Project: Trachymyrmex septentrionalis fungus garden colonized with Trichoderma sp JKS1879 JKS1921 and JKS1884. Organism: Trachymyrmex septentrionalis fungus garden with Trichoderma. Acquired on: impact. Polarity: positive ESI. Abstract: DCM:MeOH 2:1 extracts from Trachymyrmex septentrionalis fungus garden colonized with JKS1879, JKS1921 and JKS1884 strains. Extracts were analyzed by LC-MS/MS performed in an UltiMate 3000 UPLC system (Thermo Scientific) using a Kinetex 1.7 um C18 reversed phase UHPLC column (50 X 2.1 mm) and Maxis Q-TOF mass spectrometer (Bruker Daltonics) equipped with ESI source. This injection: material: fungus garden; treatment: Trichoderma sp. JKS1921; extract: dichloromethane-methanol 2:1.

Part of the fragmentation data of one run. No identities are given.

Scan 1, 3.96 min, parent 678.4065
strong (>30%): 100.1169 247.1819 275.1758 388.2576 501.3396
medium (5-30%): 210.1478 248.1884 276.1789 323.1809 357.2167 381.1752 389.2693 502.3547 676.3912

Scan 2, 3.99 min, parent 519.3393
strong (>30%): 185.1295 211.1450 242.1510 296.1965 327.2037 341.2170 381.2477
medium (5-30%): 157.1369 183.1511 214.1570 297.1996 299.2050 313.2224 342.2197

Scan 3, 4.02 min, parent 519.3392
strong (>30%): 183.1511 185.1281 211.1464 242.1509 296.1945 313.2221 327.2007 341.2183 381.2491
medium (5-30%): 173.1321 185.1004 243.1514 342.2171 501.3128

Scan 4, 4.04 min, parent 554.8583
strong (>30%): 211.1452 296.1967 327.2027 381.2483 412.2532
medium (5-30%): 157.1355 183.1511 185.1309 228.1354 270.1830 297.1976 328.2061 382.2494 413.2583

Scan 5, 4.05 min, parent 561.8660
strong (>30%): 211.1460 296.1963 327.2032 341.2167 381.2481 426.2679
medium (5-30%): 171.1520 183.1533 199.1444 228.1355 297.1965 313.1840 342.2203 427.2741

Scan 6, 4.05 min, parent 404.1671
strong (>30%): 178.0855 220.0977 224.0899 236.0909 264.0845 342.1659 358.1588 404.1651
medium (5-30%): 150.0222 203.0689 221.0993 225.0924 282.0905 343.1701

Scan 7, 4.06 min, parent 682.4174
strong (>30%): 100.1175 247.1806 275.1751 388.2586 501.3415
medium (5-30%): 210.1499 227.1766 248.1847 276.1794 295.1646 357.2164 389.2617 502.3450
weak (<5%): 404.2530

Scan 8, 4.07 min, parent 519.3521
strong (>30%): 100.1172 247.1806 275.1752
medium (5-30%): 101.1206 120.0855 132.1064 185.1328 187.1503 233.1637 245.1870 248.1834 276.1792 388.2578 473.3283

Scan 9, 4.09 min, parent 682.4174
strong (>30%): 100.1180 247.1809 275.1749 388.2572 501.3423
medium (5-30%): 210.1500 227.1758 248.1828 276.1777 295.1653 357.2160 389.2605 502.3448
weak (<5%): 142.0904

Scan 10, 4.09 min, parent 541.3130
strong (>30%): 185.1000 541.3116
medium (5-30%): 105.0785 125.1017 186.1051 203.1426 219.1372 230.0983 245.0816 250.1378 273.1107 291.1557 429.2464 539.2777

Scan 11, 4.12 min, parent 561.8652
strong (>30%): 211.1453 296.1966 327.2019 341.2138 381.2475 412.2546 426.2682
medium (5-30%): 157.1394 297.2003 328.2000 339.1721 342.2218 427.2760 509.3127

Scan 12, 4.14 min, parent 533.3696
strong (>30%): 114.1318
medium (5-30%): 115.1375 173.1330 197.1359 201.1290 203.1375 233.1545 289.1910 402.2739 435.2905
weak (<5%): 147.1212 185.1313 211.1480 247.1258

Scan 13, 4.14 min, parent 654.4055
strong (>30%): 200.1034 296.1970 299.1719 381.2511 398.2395 509.3063 612.4044
medium (5-30%): 211.1452 214.1560 215.1392 285.1537 339.1819 384.2248 483.2889

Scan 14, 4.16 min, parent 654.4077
strong (>30%): 200.1036 296.1980 299.1701 339.1743 381.2489 398.2357 483.2921 509.3027
medium (5-30%): 211.1435 215.1431 271.1769 285.1557 384.2239 594.3550

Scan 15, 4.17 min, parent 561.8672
strong (>30%): 327.1987 339.1748
medium (5-30%): 167.0340 185.1305 211.1483 225.1547 296.1979 297.1993 337.1629 340.1787 341.2180 381.2497 426.2671 559.3024

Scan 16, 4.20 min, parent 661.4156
strong (>30%): 200.1053 211.1478 296.1974 299.1721 381.2479 398.2362 483.2903 612.4072
medium (5-30%): 214.1567 228.1348 313.1877 382.2504 399.2458 625.3676

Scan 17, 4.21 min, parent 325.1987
strong (>30%): 325.1983
medium (5-30%): 133.1095 198.1894 307.1893 323.1842
weak (<5%): 95.0940 97.0706 109.0527 112.0796 159.1186 167.0234 232.0866 263.1577 308.1951

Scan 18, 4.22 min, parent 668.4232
strong (>30%): 211.1442 214.1193 228.1354 296.1964 313.1859 327.2031 381.2516 412.2570 426.2747 509.3062 511.3176 612.4075
medium (5-30%): 214.1591 639.3826

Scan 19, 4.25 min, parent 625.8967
strong (>30%): 623.0325
medium (5-30%): 622.0289 624.0350
weak (<5%): 325.1990 540.0037 541.0067

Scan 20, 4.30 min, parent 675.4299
strong (>30%): 228.1353 296.1963 313.1863 327.2004 328.2049 381.2506 426.2702 511.3266 612.4112
medium (5-30%): 214.1537 215.1432 232.1655 509.3060 653.3960

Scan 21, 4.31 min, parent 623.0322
strong (>30%): 477.9887 540.0059 558.0157 623.0319
medium (5-30%): 289.9424 331.9523 351.9581 393.9690 413.9770 415.9713 455.9860 457.9845 475.9934 541.0084

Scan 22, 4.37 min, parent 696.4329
strong (>30%): 114.1327 305.1845 418.2690 531.3533
medium (5-30%): 115.1365 277.1907 279.1696 284.1992 306.1883 373.2099 397.2776 419.2714 532.3572
weak (<5%): 227.1756

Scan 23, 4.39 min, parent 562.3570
strong (>30%): 562.3565
medium (5-30%): 153.0944 283.1892 320.1933
weak (<5%): 135.0842 235.1423 237.1567 247.1689 262.1552 265.1806 321.1958 322.2061 348.1884 544.3395

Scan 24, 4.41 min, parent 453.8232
strong (>30%): 171.1514 183.1503 211.1454 215.1763 291.1687 324.2279
medium (5-30%): 196.0969 199.1449 212.1472 213.1601 216.1792 284.1940 325.2282 409.2773

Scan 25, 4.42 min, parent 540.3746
strong (>30%): 215.1761 241.1556
medium (5-30%): 128.0763 139.0806 197.1644 213.0533 216.1759 242.1625 305.1724 306.1746 326.2064 497.2869 498.2918 515.3009

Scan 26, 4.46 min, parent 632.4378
strong (>30%): 100.1177 213.1969 241.1914 275.1761 354.2743 467.3580
medium (5-30%): 227.1771 242.1964 247.1794 279.1697 323.2296 388.2617 468.3580 501.3419

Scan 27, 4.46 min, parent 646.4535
strong (>30%): 114.1320 368.2899
medium (5-30%): 115.1351 227.2131 255.2058 289.1902 369.2929 402.2741 403.2809 481.3718 482.3746 515.3594 516.3615
weak (<5%): 261.1965

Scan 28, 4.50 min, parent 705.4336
strong (>30%): 100.1174 247.1807 275.1752 388.2574 501.3418
medium (5-30%): 210.1508 227.1760 248.1835 276.1789 318.1809 357.2153 389.2624 502.3442
weak (<5%): 503.3487

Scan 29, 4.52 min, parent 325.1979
strong (>30%): 325.1974
medium (5-30%): 307.1872
weak (<5%): 165.0541 308.1906 323.1831

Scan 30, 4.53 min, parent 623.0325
strong (>30%): 325.1982 477.9887 540.0048 623.0319
medium (5-30%): 326.2010 331.9539 351.9576 393.9692 413.9770 415.9724 455.9870 475.9922 541.0065 558.0151

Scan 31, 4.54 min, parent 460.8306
strong (>30%): 183.1506 185.1665 211.1454 213.1613 215.1768 324.2271
medium (5-30%): 118.1277 212.1493 214.1649 216.1798 298.2135 325.2309 409.2801 423.2983

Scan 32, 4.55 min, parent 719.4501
strong (>30%): 114.1325 289.1915 402.2724 515.3574
medium (5-30%): 115.1324 227.1765 261.1953 290.1902 296.1963 318.1789 325.1948 357.2166 403.2762 516.3608

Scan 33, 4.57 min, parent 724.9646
strong (>30%): 215.1392 296.1966 327.2013 381.2487 412.2553 426.2696 525.3348 610.3892 612.4087
medium (5-30%): 313.1852 509.3074 511.3258 523.3228 613.4083

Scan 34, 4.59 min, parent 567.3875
strong (>30%): 214.1203 215.1761 327.2021 426.2710
medium (5-30%): 201.1624 211.1448 216.1790 324.2245 328.2033 409.2809 427.2716 511.3265 512.3226 527.3322

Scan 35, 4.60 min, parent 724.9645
strong (>30%): 296.1962 327.2010 381.2478 412.2545 426.2701 509.3040 511.3222 626.4240
medium (5-30%): 215.1418 313.1847 409.2769 596.3824 610.3949 612.4106

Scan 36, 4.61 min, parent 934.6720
strong (>30%): 324.2278 409.2793 635.4498 720.5037
medium (5-30%): 211.1451 227.1776 312.2275 410.2829 522.3648 523.3689 550.3953 636.4541 721.5036 722.5116

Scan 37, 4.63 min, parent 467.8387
strong (>30%): 183.1511 199.1821 211.1451 215.1763 227.1762 324.2281
medium (5-30%): 118.1269 184.1543 200.1858 212.1498 216.1808 312.2283 325.2304 409.2805

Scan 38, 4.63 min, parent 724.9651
strong (>30%): 214.1551 296.1946 313.1864 327.2019 341.2166 381.2464 412.2561 426.2710 511.3199 525.3407 596.3767 610.3909 612.4076 613.4164

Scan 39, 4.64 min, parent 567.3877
strong (>30%): 211.1441 214.1208 215.1766 313.1854 324.2280 426.2701
medium (5-30%): 104.1107 184.0734 216.1801 314.1866 327.2043 409.2752 511.3200 525.3091

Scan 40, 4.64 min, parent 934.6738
strong (>30%): 324.2284 409.2785 410.2802 635.4453 720.5040
medium (5-30%): 211.1468 312.2282 325.2289 522.3629 550.3989 636.4458 721.5058 930.5983 931.6119

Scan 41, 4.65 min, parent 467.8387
strong (>30%): 183.1511 199.1819 211.1457 215.1761 324.2278
medium (5-30%): 118.1250 185.1666 212.1469 213.1642 227.1760 229.1922 312.2317 325.2302 409.2778

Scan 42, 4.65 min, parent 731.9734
strong (>30%): 296.1967 327.2015 341.2173 381.2468 412.2517 426.2708 440.2873 509.3061 525.3392 608.3784 610.3967 612.4069 624.4128 626.4221

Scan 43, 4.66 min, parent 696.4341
strong (>30%): 114.1321 158.1205 428.2535 696.4306
medium (5-30%): 128.1470 159.1228 244.1341 261.1979 279.1702 289.1909 305.1846 402.2767 418.2672 429.2576

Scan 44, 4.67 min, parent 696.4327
strong (>30%): 114.1323 128.1469 158.1201 428.2533
medium (5-30%): 244.1331 279.1692 289.1916 305.1852 402.2746 416.2893 418.2698 429.2568 529.3724 696.4354

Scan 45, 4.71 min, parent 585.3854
strong (>30%): 214.1199 215.1768 305.1720 327.2011 440.2856
medium (5-30%): 197.0960 215.1204 216.1800 237.1568 306.1754 328.2046 412.2957 441.2887 525.3392

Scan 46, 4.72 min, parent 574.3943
strong (>30%): 214.1196 215.1764 327.2022 440.2864
medium (5-30%): 118.1262 211.1449 215.1229 216.1803 324.2281 328.2046 409.2793 441.2864 525.3385 526.3403

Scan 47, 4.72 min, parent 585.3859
strong (>30%): 214.1195 215.1765 303.1562 305.1705 327.2018 440.2858
medium (5-30%): 215.1224 216.1761 306.1742 324.2292 328.2064 412.2912 525.3342 543.3299

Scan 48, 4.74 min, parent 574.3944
strong (>30%): 214.1201 215.1761 327.2023
medium (5-30%): 118.1270 197.1664 211.1449 215.1212 216.1804 324.2289 328.2057 409.2818 440.2866 441.2860 525.3394

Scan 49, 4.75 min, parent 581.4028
strong (>30%): 215.1768 228.1347 341.2176
medium (5-30%): 118.1258 211.1451 216.1791 324.2293 325.2299 342.2205 409.2835 454.3032 539.3551
weak (<5%): 455.3036 541.3173

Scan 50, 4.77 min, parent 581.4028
strong (>30%): 215.1772 228.1353 341.2183
medium (5-30%): 118.1264 199.1814 211.1465 216.1793 324.2255 342.2197 409.2797 454.3027 455.3115 539.3510 541.3140

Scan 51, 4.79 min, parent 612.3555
strong (>30%): 116.0743 282.1447 300.1552 413.2390 498.2937
medium (5-30%): 187.1107 197.0944 214.1190 286.1431 299.1713 301.1488 399.2271 499.2907 540.3131

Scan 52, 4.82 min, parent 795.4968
strong (>30%): 256.1289 369.2120 482.2964
medium (5-30%): 257.1326 296.1949 357.2095 370.2149 381.2483 412.2547 483.3021 485.2737 567.3495 568.3486 612.4085

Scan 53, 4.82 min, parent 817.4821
strong (>30%): 817.4808
medium (5-30%): 285.1216 313.2345 525.3127 607.3279 704.4028
weak (<5%): 109.0332 296.1932 313.1931 323.1963 446.1560 449.2722 504.3553 515.3187

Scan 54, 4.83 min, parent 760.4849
strong (>30%): 214.1553 270.1828 296.1974 327.2000 381.2478 382.2475 398.2386 412.2555 497.3090 523.3253 596.3757 608.3705 612.4037 681.4338

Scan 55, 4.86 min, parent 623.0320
strong (>30%): 477.9884 540.0051 558.0177 623.0314
medium (5-30%): 289.9448 331.9539 351.9589 393.9711 413.9763 415.9707 455.9866 457.9818 475.9917 541.0103

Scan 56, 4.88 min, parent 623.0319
strong (>30%): 477.9881 540.0060 558.0154 623.0323
medium (5-30%): 289.9423 331.9545 351.9590 353.9543 393.9697 413.9755 415.9732 455.9875 475.9934 541.0090

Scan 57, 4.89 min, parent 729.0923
strong (>30%): 185.0582 300.0984
medium (5-30%): 156.0587 186.0560 211.1433 232.0967 233.1032 256.1354 282.0819 296.2050 343.1591 381.2435 399.1454 428.2095

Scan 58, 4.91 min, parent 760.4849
strong (>30%): 215.1411 284.1981 296.1982 313.1850 381.2480 412.2548 497.3056 498.3076 509.3087 596.3805 608.3785 612.4106 613.4110 681.4286

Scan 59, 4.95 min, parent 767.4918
strong (>30%): 214.1559 284.1990 296.1962 381.2475 412.2535 509.3028 511.3249 608.3762 610.3878 612.4080 613.4084 695.4467
medium (5-30%): 327.2018 512.3253

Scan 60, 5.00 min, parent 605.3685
strong (>30%): 215.1759 245.0952 256.1293 355.1972 358.1792 369.2112 443.2304 468.2813
medium (5-30%): 249.1279 257.1341 359.1785 370.2126 444.2344 553.3369

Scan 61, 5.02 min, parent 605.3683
strong (>30%): 249.1268 256.1293 355.1959 358.1778 369.2145 443.2312 468.2812
medium (5-30%): 211.1431 215.1757 245.0980 257.1318 324.2278 359.1804 444.2328

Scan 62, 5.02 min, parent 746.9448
strong (>30%): 249.1268 256.1300 369.2115 383.2271 454.2670
medium (5-30%): 211.1427 257.1316 298.1760 324.2291 370.2138 384.2274 409.2793 455.2703 706.4553

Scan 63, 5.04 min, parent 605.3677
strong (>30%): 215.1763 245.0956 256.1291 358.1776 369.2126 443.2312 468.2794
medium (5-30%): 249.1275 257.1327 355.1952 359.1816 370.2184 444.2348 553.3318

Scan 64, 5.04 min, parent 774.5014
strong (>30%): 246.1787 284.1979 296.1962 327.2038 381.2490 412.2474 511.3223 610.3918 626.4254 627.4214
medium (5-30%): 228.1310 398.2427 523.3116 695.4517

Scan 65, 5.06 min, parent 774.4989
strong (>30%): 215.1399 296.1978 327.2069 381.2434 412.2538 426.2729 511.3192 610.3914 612.4097 695.4399
medium (5-30%): 232.1688 284.1943 509.3158 596.3705

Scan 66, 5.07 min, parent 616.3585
strong (>30%): 256.1295 369.2103 468.2823 469.2784
medium (5-30%): 128.0741 140.0709 211.1480 215.1752 249.1285 257.1276 258.1286 271.1045 356.1910 370.2108

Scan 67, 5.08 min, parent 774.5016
strong (>30%): 228.1369 284.1980 296.1967 327.2046 381.2533 412.2531 426.2708 509.3023 511.3231 512.3224 610.3920 612.4108 624.4084 695.4397

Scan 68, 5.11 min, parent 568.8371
strong (>30%): 148.0636 265.1578 284.1480
medium (5-30%): 109.1072 137.1007 238.1482 241.1590 267.1729 282.1432 283.1711 285.1510 300.1556 327.2025 550.3054

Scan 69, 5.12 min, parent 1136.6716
strong (>30%): 413.2341 498.2947 725.4224 824.4924 909.5435
medium (5-30%): 300.1602 499.3013 512.3115 626.3387 711.4116 712.4073 726.4206 810.4777 1136.6830

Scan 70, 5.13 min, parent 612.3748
strong (>30%): 215.1766 245.0952 256.1291 358.1789 369.2129 443.2313 482.2986
medium (5-30%): 216.1783 257.1320 359.1838 370.2153 444.2341 483.3014 567.3541

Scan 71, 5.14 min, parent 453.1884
strong (>30%): 453.1903
medium (5-30%): 131.0871 143.0947 145.1093 147.1205 157.1048 173.1349 183.1202 187.1492 195.1322 205.1641 319.1077 321.2602 435.2874

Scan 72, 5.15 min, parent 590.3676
strong (>30%): 102.0965 148.1004 239.1420
medium (5-30%): 130.0894 147.0857 157.1042 181.1031 185.0969 195.1192 199.1132 201.1287 227.1066 237.1312 249.1259

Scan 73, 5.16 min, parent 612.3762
strong (>30%): 215.1765 256.1299 358.1798 369.2127 443.2303 482.2955
medium (5-30%): 216.1796 245.0965 257.1324 359.1824 370.2155 444.2350 483.2997 567.3479

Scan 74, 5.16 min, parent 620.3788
strong (>30%): 477.9887 540.0054 558.0175
medium (5-30%): 256.1281 331.9545 351.9599 393.9706 413.9760 415.9706 455.9858 457.9824 475.9926 541.0076 615.3852

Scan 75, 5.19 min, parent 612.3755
strong (>30%): 249.1279 256.1297 358.1798 369.2129 443.2313 482.2971
medium (5-30%): 211.1455 215.1762 245.0961 257.1323 324.2282 370.2148 483.3000 567.3494

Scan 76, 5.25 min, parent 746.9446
strong (>30%): 215.1796 256.1307 369.2117 443.2310 454.2678
medium (5-30%): 184.0777 245.0943 298.1805 358.1787 383.2269 398.2427 399.2437 444.2370 455.2664

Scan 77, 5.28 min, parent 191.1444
strong (>30%): 107.0545
medium (5-30%): 108.0562 121.0687 135.0847 149.1016
weak (<5%): 103.0610 122.0721 133.0724

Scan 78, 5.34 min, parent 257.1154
strong (>30%): 121.0321 149.0621
medium (5-30%): 111.0472 122.0337 133.0671 147.0839 150.0654 161.0985 175.1147 216.1053
weak (<5%): 102.0976 148.0686 197.1359 217.1231

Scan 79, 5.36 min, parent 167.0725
strong (>30%): 95.0553 121.0336
medium (5-30%): 111.0491 122.0356 149.0636
weak (<5%): 96.0578 150.0656

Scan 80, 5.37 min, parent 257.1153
strong (>30%): 121.0341 149.0639
medium (5-30%): 95.0536 111.0506 122.0356 139.0437 150.0654 167.0741 241.0364 241.0868 244.0636
weak (<5%): 147.0844 168.0836 215.0641

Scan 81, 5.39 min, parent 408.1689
strong (>30%): 121.0323 149.0634 259.0488 315.1111
medium (5-30%): 132.1064 150.0684 167.0728 217.0869 241.0389 260.0549 287.0793 297.1001 316.1145
weak (<5%): 279.0936

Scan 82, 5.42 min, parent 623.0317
strong (>30%): 477.9879 540.0062 558.0179 623.0320
medium (5-30%): 289.9440 331.9540 351.9604 393.9714 413.9763 415.9728 455.9858 457.9807 475.9927 541.0087

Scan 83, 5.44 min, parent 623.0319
strong (>30%): 477.9886 540.0051 558.0174 623.0316
medium (5-30%): 289.9435 331.9529 351.9580 393.9701 413.9763 415.9726 455.9864 457.9832 475.9932 541.0084

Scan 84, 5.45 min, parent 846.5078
strong (>30%): 286.1391 296.1950 381.2508 385.1990 399.2224 470.2608 484.2720 598.3879 612.4064 613.4188 683.3777 782.4340
medium (5-30%): 509.3033 697.3884

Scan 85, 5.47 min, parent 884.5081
strong (>30%): 413.2405 415.1999 498.2892 646.3605 711.4070
medium (5-30%): 300.1533 437.1932 499.2974 626.3547 647.3628 648.3726 712.4049 810.4724 873.4993

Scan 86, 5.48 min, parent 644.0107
strong (>30%): 335.2184
medium (5-30%): 114.1346 204.0865 211.1386 228.1300 282.1454 284.1531 296.1925 300.1567 331.1900 371.2241 413.2394 602.0281 644.0140

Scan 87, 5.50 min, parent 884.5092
strong (>30%): 318.3000 498.2910 646.3596 647.3646
medium (5-30%): 300.1536 319.3024 413.2393 415.2045 499.2940 648.3684 711.4010 712.4095 810.4735 873.4855

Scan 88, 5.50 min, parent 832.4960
strong (>30%): 296.1956 300.1577 318.3002 381.2487 413.2404 498.2911 499.2939 527.3177 725.4243
medium (5-30%): 414.2433 523.3227 528.3224 608.3784 754.4530

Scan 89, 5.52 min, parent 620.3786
strong (>30%): 477.9886 540.0054 558.0156
medium (5-30%): 102.0967 148.1001 211.1480 331.9542 393.9702 409.2731 413.9752 415.9714 455.9868 475.9929 541.0074

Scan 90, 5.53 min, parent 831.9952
strong (>30%): 318.3017 381.2502 413.2386 498.2923 527.3140
medium (5-30%): 296.1960 300.1571 300.2864 319.3016 412.2516 438.2714 499.3032 528.3235 725.4268

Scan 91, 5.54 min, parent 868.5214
strong (>30%): 300.1537 381.2486 413.2404 498.2907 608.3731 614.3885 711.4059
medium (5-30%): 296.1979 399.2231 499.2942 509.3100 523.3229 612.4064 841.5176
